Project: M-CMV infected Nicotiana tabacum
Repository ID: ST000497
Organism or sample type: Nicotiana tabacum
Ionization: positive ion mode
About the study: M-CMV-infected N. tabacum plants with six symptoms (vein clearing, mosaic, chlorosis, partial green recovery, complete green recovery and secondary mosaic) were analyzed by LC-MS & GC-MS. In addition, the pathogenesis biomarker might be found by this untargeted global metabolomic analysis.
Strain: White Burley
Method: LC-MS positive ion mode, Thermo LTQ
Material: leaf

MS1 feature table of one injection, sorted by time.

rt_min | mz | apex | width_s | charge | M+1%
3.99 | 401.2 | 1.6e4 | 3 | - | -
3.99 | 408.2 | 1.4e4 | 6 | - | -
3.99 | 402.2 | 1.3e4 | 3 | - | -
4.00 | 300.4 | 7.3e4 | 2 | - | -
4.00 | 323.3 | 3.5e4 | 3 | - | -
4.00 | 262.2 | 3.0e4 | 3 | - | -
4.00 | 624.0 | 2.5e4 | 2 | - | -
4.00 | 299.4 | 1.4e4 | 4 | - | -
4.01 | 242.1 | 2.7e4 | 2 | - | -
4.01 | 528.2 | 2.0e4 | 3 | 1 | 51
4.01 | 503.0 | 1.5e4 | 2 | - | -
4.01 | 398.3 | 1.3e4 | 3 | - | -
4.02 | 511.7 | 4.6e4 | 2 | 1 | 22
4.02 | 381.4 | 2.2e4 | 5 | - | -
4.02 | 837.4 | 1.8e4 | 3 | 1 | 66
4.02 | 338.0 | 1.5e4 | 4 | - | -
4.02 | 290.2 | 1.4e4 | 4 | - | -
4.02 | 439.3 | 1.3e4 | 3 | - | -
4.02 | 282.1 | 7.4e4 | 2 | - | -
4.02 | 840.2 | 7.0e4 | 2 | 1 | 36
4.02 | 346.3 | 1.6e4 | 10 | - | -
4.03 | 225.2 | 6.8e4 | 2 | - | -
4.03 | 224.1 | 5.9e4 | 3 | - | -
4.03 | 287.1 | 4.2e4 | 8 | - | -
4.03 | 247.2 | 3.8e4 | 2 | - | -
4.03 | 308.4 | 2.7e4 | 3 | - | -
4.03 | 313.2 | 1.9e4 | 5 | - | -
4.04 | 308.2 | 3.8e4 | 4 | - | -
4.04 | 468.4 | 1.4e4 | 2 | - | -
4.04 | 169.1 | 6.9e4 | 24 | - | -
4.04 | 246.1 | 2.6e4 | 3 | - | -
4.04 | 380.3 | 1.4e4 | 2 | - | -
4.05 | 533.6 | 5.8e4 | 1 | - | -
4.05 | 459.3 | 4.6e4 | 3 | 1 | 17
4.05 | 147.0 | 2.8e4 | 18 | - | -
4.05 | 413.3 | 2.5e4 | 5 | - | -
4.05 | 378.4 | 2.0e4 | 2 | - | -
4.05 | 294.3 | 1.9e4 | 8 | - | -
4.05 | 460.1 | 1.7e4 | 3 | - | -
4.05 | 368.3 | 1.6e4 | 4 | - | -
